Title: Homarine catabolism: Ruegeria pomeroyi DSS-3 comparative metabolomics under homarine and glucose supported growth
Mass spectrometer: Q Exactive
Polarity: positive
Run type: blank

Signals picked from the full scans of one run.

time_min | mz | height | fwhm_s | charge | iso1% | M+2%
24.85 | 85.0767 | 3.3e6 | 53 | - | - | -
24.85 | 75.0641 | 3.2e5 | 41 | - | - | -
24.88 | 96.9578 | 1.7e5 | 132 | - | - | -
24.91 | 202.9218 | 2.4e5 | 148 | - | - | -
24.92 | 123.0406 | 5.8e5 | 19 | - | - | -
24.97 | 111.0921 | 1.9e6 | 4 | - | - | -
24.97 | 126.1028 | 1.7e6 | 36 | - | - | -
24.97 | 117.1026 | 1.5e6 | 4 | - | - | -
24.97 | 128.1185 | 1.1e6 | 4 | - | - | -
24.97 | 109.0765 | 5.9e5 | 4 | - | - | -
24.97 | 142.0976 | 5.4e5 | 36 | - | - | -
24.97 | 160.1082 | 2.1e5 | 4 | - | - | -
24.97 | 156.1133 | 2.0e5 | 4 | - | - | -
24.97 | 150.1027 | 1.7e5 | 4 | - | - | -
24.97 | 138.1027 | 1.5e5 | 4 | - | - | -
24.97 | 141.1023 | 1.5e5 | 4 | - | - | -
